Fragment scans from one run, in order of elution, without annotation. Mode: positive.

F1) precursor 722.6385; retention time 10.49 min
95.087:1 135.083:2 137.131:1 149.131:2 151.075:2 153.092:5 163.144:3 177.167:1 187.110:2 189.129:3 191.104:5 191.180:3 203.103:2 205.124:3 205.196:5 219.135:5 257.189:2 269.188:2 293.288:7 411.327:2 445.369:7 459.378:2 471.378:2 485.400:13 499.417:6 511.407:1 513.427:6 541.465:4 581.498:3 623.543:1 705.475:4 705.499:5 705.621:24 705.655:2 705.729:1 722.647:100

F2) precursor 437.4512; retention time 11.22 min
59.063:2 88.114:46 102.128:12 149.024:25 150.024:10 167.030:5 256.965:100 274.973:31 316.986:10 317.021:6 323.124:5 350.355:7 377.188:4 377.212:4 377.247:17 392.285:29 420.317:18 437.448:32

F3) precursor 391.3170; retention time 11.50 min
71.087:3 113.133:2 149.023:100 167.034:13 279.159:7

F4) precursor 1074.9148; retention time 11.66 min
505.267:2 521.254:2 523.277:2 757.549:3 773.539:3 775.554:4 997.790:40 1009.834:1 1027.838:38 1039.854:1 1039.888:3 1057.878:8 1074.913:100

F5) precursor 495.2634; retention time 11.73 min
102.128:3 301.141:2 413.266:100

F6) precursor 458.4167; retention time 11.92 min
88.112:100 102.127:3 173.042:4 180.980:8 198.986:2 295.940:16 315.178:11 353.973:21 371.996:12 397.985:3 398.296:34 416.302:16 441.226:3 441.272:26 441.321:67 458.418:32

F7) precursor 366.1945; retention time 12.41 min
88.113:48 201.046:12 279.094:100 295.232:5 349.265:5 366.199:15

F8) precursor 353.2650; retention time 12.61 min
59.064:42 98.979:43 107.967:40 232.919:89 274.932:39 292.951:80 292.994:100 336.252:43

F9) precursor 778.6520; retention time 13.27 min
209.010:3 221.047:11 237.042:10 253.039:3 461.294:4 473.330:17 479.302:4 489.326:4 491.340:19 507.338:4 725.615:5 731.580:6 743.620:100 760.646:4 761.631:29 778.660:96

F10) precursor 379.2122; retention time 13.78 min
55.054:3 81.074:3 82.945:10 98.977:4 103.135:6 105.028:3 107.968:8 149.025:34 154.934:4 156.939:4 181.031:4 199.025:2 214.954:100 214.975:6 230.974:9 232.960:15 249.010:14 256.965:12 256.998:32 257.966:14 258.929:29 258.959:23 258.999:5 260.959:28 276.960:10 277.021:7 297.008:7 297.168:7 318.872:23 318.936:3 318.989:3 319.001:13 319.056:13 320.943:8 344.218:11 379.214:14

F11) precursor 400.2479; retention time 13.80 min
80.948:3 88.113:100 102.126:9 173.096:4 216.948:3 220.915:6 238.928:4 254.975:2 256.967:3 279.880:6 279.935:10 295.880:4 295.931:4 295.958:4 297.895:2 297.921:4 298.992:5 314.919:4 339.979:31 355.950:6 356.970:4 357.994:5 365.215:3 382.233:7 382.319:5 382.916:4 383.276:4

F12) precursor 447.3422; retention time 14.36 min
102.129:2 141.163:16 149.023:100 167.035:5 264.955:17 267.167:3 298.965:14 333.304:11 342.969:35 343.009:19 344.975:4 345.014:4 365.136:24 387.027:12 387.199:12 447.348:72

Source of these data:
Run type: pooled QC
Dataset: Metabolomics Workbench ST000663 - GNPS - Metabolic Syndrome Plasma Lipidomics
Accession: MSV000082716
